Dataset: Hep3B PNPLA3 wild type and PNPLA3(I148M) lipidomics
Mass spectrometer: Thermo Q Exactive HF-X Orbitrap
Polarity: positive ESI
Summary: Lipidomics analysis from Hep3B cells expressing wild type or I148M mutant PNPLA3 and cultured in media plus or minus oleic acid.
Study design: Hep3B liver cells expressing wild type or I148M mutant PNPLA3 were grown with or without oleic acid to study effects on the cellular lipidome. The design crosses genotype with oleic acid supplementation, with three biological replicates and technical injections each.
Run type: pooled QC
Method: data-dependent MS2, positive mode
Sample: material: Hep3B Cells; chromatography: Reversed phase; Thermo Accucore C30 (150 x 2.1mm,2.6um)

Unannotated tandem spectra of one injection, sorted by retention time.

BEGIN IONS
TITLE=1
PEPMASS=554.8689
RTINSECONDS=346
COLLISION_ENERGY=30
65.0063 26
253.1855 25
302.7875 100
449.2115 29
471.8982 30
END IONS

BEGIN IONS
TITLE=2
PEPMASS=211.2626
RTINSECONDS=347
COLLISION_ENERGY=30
60.8910 28
61.9831 33
105.0334 36
117.1353 30
123.0805 53
128.0191 77
147.0501 35
149.0594 100
151.0752 41
153.0905 46
167.0730 27
202.0491 31
207.7934 31
END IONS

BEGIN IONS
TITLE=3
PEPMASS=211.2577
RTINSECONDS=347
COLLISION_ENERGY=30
59.8914 24
64.9799 24
75.9390 26
128.0193 83
144.1319 26
147.0498 45
149.0597 100
151.0752 46
168.8927 26
178.0117 26
END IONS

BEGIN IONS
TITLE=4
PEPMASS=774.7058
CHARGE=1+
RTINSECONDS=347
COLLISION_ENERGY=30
74.0969 47
87.0386 12
141.9146 12
162.1138 11
211.7607 17
211.7708 100
213.2398 11
257.8738 12
265.9673 12
302.7873 18
342.9967 15
471.4623 15
643.9369 15
END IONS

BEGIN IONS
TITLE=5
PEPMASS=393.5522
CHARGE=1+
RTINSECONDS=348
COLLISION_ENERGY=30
57.0705 31
62.0374 10
71.0860 32
113.1322 12
149.0232 84
150.0265 100
151.0274 54
165.1807 11
194.7878 11
208.0332 12
211.8012 19
211.8109 66
211.8238 19
211.8288 14
215.9590 11
222.9208 10
302.7832 20
302.8015 22
321.2132 11
326.0294 13
341.8332 11
356.8358 12
END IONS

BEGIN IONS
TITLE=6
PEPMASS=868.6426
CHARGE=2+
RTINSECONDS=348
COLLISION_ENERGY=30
144.6631 33
149.9439 33
161.7110 32
170.0200 32
183.3255 36
195.4035 36
207.2764 35
234.0647 36
238.5679 40
302.7830 100
320.2441 39
432.0004 45
592.4802 40
688.8026 40
952.8934 37
1357.4139 41
END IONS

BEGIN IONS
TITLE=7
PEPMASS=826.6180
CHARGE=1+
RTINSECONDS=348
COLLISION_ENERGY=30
62.0046 60
110.8682 52
113.0379 45
119.9481 50
169.0681 50
302.7930 100
319.8551 57
392.8160 56
435.7847 62
469.2468 65
494.6980 66
END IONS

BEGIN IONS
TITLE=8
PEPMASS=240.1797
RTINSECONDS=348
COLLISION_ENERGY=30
73.0288 74
89.0598 78
94.9244 34
133.0860 65
195.1223 100
END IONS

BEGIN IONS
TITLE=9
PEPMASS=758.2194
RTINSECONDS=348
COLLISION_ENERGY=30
62.0147 61
63.9445 45
172.7978 41
263.1375 40
265.2835 40
302.7896 100
310.0555 38
418.2794 44
602.0961 47
END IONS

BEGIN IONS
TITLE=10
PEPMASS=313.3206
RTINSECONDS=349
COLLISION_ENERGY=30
68.8836 38
96.0404 42
101.0432 44
142.1589 100
146.9189 46
172.1691 89
288.2942 50
302.7947 88
306.6663 52
313.3209 95
END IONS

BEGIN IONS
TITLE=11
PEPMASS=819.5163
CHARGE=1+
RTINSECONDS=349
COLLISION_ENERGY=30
62.0755 14
184.7770 10
210.8705 100
230.2872 10
302.7940 33
388.1281 11
701.7778 12
END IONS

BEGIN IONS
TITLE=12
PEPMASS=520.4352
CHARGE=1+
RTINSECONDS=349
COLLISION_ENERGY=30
127.8783 12
130.1589 100
196.0906 13
296.3441 12
301.8386 13
302.7958 47
369.6602 12
457.2681 13
486.9038 14
END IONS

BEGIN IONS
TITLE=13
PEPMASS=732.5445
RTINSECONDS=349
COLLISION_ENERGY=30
89.0600 68
133.0856 92
134.0446 43
159.0590 53
162.1925 41
302.7813 88
302.8014 100
366.1710 52
725.9056 54
END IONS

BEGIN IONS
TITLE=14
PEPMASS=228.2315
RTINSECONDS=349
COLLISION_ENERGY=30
58.0706 14
84.9599 16
119.8853 13
149.0592 32
183.1949 12
228.2316 100
END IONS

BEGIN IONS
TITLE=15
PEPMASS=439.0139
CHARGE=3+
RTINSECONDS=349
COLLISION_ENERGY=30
98.4039 11
134.5341 10
144.0264 12
153.2199 10
163.6920 11
211.0357 100
257.5338 12
276.2058 10
278.1738 10
302.7785 15
302.7961 25
320.4722 11
499.7960 12
545.7034 12
732.7261 12
837.0593 13
1154.6418 13
1214.0160 13
END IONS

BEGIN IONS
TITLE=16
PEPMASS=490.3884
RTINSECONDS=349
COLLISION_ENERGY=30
57.8930 14
100.1122 46
136.1168 14
203.0036 14
211.0076 22
211.0216 100
211.0362 31
302.7833 28
302.8016 23
314.1302 14
341.2441 14
344.6530 13
351.9020 16
403.9109 16
END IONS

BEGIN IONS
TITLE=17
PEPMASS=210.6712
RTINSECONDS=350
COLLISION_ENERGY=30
62.0217 34
62.0903 54
87.0446 35
118.8756 36
128.0191 100
149.0593 98
159.8113 44
END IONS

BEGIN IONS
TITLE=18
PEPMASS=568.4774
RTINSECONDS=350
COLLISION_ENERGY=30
61.9862 65
61.9995 65
89.0598 62
95.0819 55
100.1302 63
129.9959 63
186.8905 53
208.0914 65
302.7859 100
312.3120 60
557.6810 65
END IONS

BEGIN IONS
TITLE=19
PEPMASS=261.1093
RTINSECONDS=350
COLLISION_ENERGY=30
67.0378 55
216.9089 51
261.1092 100
END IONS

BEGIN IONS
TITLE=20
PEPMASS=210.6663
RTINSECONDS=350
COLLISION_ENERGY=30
57.9349 42
87.0443 51
107.0703 45
123.0802 42
128.0190 65
149.0593 100
END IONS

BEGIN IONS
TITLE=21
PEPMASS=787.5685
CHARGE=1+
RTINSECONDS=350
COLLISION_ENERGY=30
161.1924 20
205.8452 26
213.9468 22
302.7896 100
397.2894 28
409.4747 24
490.6679 25
539.6978 25
558.3315 24
701.5439 25
775.7166 24
END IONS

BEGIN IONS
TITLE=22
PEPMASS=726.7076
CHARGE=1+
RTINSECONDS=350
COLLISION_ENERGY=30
220.7429 73
266.2918 79
493.4815 88
569.4868 100
710.2654 81
END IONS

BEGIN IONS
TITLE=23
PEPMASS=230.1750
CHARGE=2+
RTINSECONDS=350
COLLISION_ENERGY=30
53.1461 32
54.5408 35
58.6186 32
68.4626 30
77.8032 31
105.9702 32
111.5691 36
131.4103 30
170.1177 36
195.1378 82
213.1116 37
215.1401 100
230.1755 51
242.7472 35
244.5841 33
261.6493 41
270.6015 36
272.6964 33
353.2898 33
362.3193 32
375.0415 37
456.2018 37
END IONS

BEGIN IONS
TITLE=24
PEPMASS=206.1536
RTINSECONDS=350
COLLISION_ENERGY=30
73.0289 6
125.0750 7
142.8247 7
156.8586 6
183.0376 14
206.1536 100
END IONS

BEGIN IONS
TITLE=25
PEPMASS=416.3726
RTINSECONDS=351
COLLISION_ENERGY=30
84.0417 26
99.0359 25
110.9903 31
213.1948 23
302.7857 100
352.2770 27
END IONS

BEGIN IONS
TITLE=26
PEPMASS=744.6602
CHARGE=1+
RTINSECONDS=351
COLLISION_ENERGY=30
104.9524 60
105.1285 48
203.9819 51
261.9662 55
302.7911 100
306.8994 50
319.0814 52
END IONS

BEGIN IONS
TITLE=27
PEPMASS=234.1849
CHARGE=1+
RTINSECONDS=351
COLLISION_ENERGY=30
57.9027 11
69.9966 12
84.0772 11
192.9197 10
194.2311 11
219.8354 10
223.8199 13
234.1849 100
END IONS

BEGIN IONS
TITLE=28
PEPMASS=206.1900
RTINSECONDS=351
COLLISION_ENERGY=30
106.0288 8
114.1514 9
132.9686 9
160.9519 9
176.0786 12
188.1066 12
206.1901 100
END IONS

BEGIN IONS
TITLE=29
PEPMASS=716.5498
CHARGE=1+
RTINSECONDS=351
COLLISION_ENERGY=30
69.8831 22
89.0600 71
112.0049 24
133.0856 33
284.7971 29
288.1189 26
302.7922 100
413.1910 31
441.7914 26
568.5551 30
700.4841 40
END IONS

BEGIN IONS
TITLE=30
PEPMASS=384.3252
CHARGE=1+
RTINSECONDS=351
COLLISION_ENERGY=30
56.9801 11
61.0551 11
128.0840 11
130.8556 12
211.1687 100
211.1792 19
265.8396 10
302.7950 29
305.9140 11
339.7665 11
END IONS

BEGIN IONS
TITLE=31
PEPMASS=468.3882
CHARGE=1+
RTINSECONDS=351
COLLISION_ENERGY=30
89.0602 100
89.0998 49
133.0856 76
179.0236 54
211.1430 52
211.1738 50
302.7968 55
308.8026 58
END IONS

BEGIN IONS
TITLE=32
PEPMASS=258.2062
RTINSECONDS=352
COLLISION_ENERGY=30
58.5997 46
85.2771 46
109.1908 41
131.3342 48
169.0820 53
215.2871 100
226.4780 44
END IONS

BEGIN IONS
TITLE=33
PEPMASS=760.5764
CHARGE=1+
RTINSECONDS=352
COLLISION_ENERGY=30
89.0602 40
107.8944 27
153.8598 32
172.8777 32
173.9069 30
192.1169 27
211.9731 31
214.9441 100
219.1750 30
302.7882 33
384.3248 98
END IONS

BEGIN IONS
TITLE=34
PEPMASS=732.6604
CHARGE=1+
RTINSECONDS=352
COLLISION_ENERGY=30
61.9884 60
89.0601 90
133.0858 61
191.0218 62
266.0695 59
384.3258 100
END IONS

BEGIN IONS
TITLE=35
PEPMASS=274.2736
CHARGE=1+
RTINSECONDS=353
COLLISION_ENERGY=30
55.4238 4
74.1279 3
90.5004 4
94.7380 4
102.7204 3
175.6090 4
215.0439 14
234.6118 3
249.6542 4
274.2735 100
END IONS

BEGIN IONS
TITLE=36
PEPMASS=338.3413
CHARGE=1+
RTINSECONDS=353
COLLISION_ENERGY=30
71.8989 22
183.0778 20
214.8700 35
214.8807 100
END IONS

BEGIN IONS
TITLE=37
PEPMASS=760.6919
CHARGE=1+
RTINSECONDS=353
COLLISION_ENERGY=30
89.0600 36
133.0857 49
141.8183 22
296.9823 26
302.7898 100
384.3260 62
401.3542 22
533.8138 24
END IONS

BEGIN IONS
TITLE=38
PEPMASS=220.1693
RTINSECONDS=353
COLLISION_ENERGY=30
144.1023 8
161.1198 7
187.0303 7
220.1693 100
END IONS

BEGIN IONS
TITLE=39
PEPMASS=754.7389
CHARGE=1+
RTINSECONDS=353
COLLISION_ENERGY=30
60.0660 100
70.8842 83
74.9380 80
247.7750 100
276.7030 90
289.9176 96
390.0893 91
END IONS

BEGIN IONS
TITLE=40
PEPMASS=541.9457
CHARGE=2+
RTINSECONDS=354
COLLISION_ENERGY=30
75.7393 9
85.9231 10
119.7895 9
121.0117 12
133.0857 11
163.8145 9
210.8589 100
302.7906 25
381.7996 11
384.8730 11
402.1124 9
404.8152 11
583.1398 10
621.8865 10
END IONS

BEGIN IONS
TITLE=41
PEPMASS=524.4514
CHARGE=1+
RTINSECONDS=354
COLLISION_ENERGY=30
85.9081 37
85.9237 31
85.9700 31
97.8668 30
113.8995 31
172.9178 33
185.9358 34
214.8282 100
288.8430 35
301.3677 36
302.7874 50
337.2634 38
451.2372 35
462.7484 34
END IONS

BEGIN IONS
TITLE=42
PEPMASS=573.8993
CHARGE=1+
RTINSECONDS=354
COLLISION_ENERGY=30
101.9710 42
212.8860 51
230.0824 43
302.7845 100
306.2772 53
431.8093 43
487.2260 46
552.0882 42
END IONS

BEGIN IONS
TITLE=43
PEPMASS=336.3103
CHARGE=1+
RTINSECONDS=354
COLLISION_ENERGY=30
60.0743 84
89.0600 97
114.0065 95
151.0960 100
157.1889 81
171.0198 88
198.1299 94
329.1301 94
END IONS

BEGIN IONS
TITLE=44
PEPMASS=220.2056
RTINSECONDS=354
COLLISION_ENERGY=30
51.0820 11
64.9189 9
141.9835 10
146.0773 11
220.2055 100
END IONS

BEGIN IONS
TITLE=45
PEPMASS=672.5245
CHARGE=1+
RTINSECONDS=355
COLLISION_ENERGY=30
50.0809 14
53.8935 13
62.0594 24
89.0602 35
132.9939 14
133.0856 33
211.1901 50
211.2023 100
250.9601 14
277.1642 14
290.7046 15
302.7855 35
351.0160 13
658.4512 15
END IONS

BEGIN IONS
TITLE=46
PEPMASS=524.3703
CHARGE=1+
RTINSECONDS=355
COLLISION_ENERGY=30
59.9799 90
226.8512 86
227.9583 100
513.2332 96
END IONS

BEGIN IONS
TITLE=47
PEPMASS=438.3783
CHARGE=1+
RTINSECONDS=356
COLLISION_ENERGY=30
61.9957 25
78.0593 23
89.0600 21
93.1093 21
105.0353 21
128.1550 24
213.9642 100
END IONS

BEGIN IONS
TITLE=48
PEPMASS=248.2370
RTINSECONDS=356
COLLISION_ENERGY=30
59.4476 14
63.5086 19
138.5058 18
138.5492 17
214.6610 61
248.2367 100
END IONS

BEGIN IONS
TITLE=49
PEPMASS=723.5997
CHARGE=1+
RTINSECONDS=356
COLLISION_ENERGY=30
73.0932 10
111.0575 8
296.9695 9
302.7981 33
311.0395 10
476.2196 9
723.5985 100
END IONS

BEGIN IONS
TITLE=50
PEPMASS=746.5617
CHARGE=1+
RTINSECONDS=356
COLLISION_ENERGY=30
89.0600 11
105.0700 5
133.0854 4
355.2982 8
384.2985 6
384.3252 100
401.3522 27
502.0826 4
END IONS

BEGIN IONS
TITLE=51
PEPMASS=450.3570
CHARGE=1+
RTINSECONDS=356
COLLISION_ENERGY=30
53.1262 12
53.2040 11
56.3369 11
57.5799 13
64.3696 14
68.7772 12
71.5697 13
74.2657 13
76.9742 12
91.8509 13
92.7672 14
96.4027 12
184.6044 13
211.9216 100
302.7879 23
END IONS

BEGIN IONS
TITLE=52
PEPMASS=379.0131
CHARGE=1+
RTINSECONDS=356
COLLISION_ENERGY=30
58.9351 88
117.1237 100
175.8442 98
258.7229 100
374.2276 96
END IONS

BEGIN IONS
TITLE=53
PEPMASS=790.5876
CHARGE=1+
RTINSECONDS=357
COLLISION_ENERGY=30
56.9454 12
59.9641 13
62.0313 15
179.1026 13
212.0234 100
302.7903 25
365.7422 13
432.8933 15
488.5317 16
502.7225 15
737.7811 15
END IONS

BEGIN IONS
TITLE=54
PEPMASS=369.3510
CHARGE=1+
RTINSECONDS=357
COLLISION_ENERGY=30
64.0623 79
79.9833 84
81.0207 84
98.9023 86
234.2704 89
252.8329 89
314.9270 100
327.0859 100
END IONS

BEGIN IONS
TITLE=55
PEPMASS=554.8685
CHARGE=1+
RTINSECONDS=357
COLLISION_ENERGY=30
67.9288 79
75.9437 80
79.1040 75
178.9512 80
302.7893 100
353.9972 75
407.0974 78
END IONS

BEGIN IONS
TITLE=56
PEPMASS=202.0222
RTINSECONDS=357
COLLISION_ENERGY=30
99.8530 11
104.0877 13
149.0959 13
167.1064 33
170.1177 15
179.0064 100
185.0807 17
202.0224 18
END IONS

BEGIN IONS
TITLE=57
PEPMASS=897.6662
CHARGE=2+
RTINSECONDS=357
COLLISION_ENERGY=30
139.4227 26
178.7617 23
208.7175 23
213.8993 100
270.8952 28
302.7911 35
550.1927 25
664.4694 28
687.4199 28
714.0937 26
867.3670 26
925.8824 28
END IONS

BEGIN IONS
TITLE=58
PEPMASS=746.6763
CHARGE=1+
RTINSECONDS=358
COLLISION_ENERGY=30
89.0600 9
122.0960 5
133.0855 5
302.7829 10
355.2983 10
367.3000 5
384.3250 100
384.3534 6
395.6584 4
401.3513 29
479.7489 4
701.1492 5
END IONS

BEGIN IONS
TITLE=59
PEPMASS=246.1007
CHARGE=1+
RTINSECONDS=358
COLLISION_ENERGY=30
54.0483 87
80.1115 83
84.9600 90
100.8769 98
116.1023 89
153.1858 100
204.0539 86
220.0856 95
END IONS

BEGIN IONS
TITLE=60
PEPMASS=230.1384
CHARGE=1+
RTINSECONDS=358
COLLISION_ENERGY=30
53.0027 54
58.9301 55
62.0724 57
67.0053 55
195.1372 100
END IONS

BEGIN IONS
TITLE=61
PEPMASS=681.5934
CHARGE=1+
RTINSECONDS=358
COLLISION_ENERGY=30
100.1123 30
213.1785 7
213.1911 9
302.7903 4
364.3560 25
381.3830 100
645.6274 27
END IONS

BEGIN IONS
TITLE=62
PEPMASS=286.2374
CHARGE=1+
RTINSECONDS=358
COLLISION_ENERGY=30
62.0845 31
74.9831 31
214.8561 100
237.8850 31
END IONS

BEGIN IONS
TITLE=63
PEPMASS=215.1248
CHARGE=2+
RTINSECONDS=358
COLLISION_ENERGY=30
58.5121 9
63.9965 11
64.1712 10
88.8035 9
104.4661 9
129.6085 10
153.8745 9
164.9907 10
215.1252 100
217.1187 9
239.3571 9
258.1535 14
287.3181 13
302.7844 11
355.4106 10
392.5360 11
END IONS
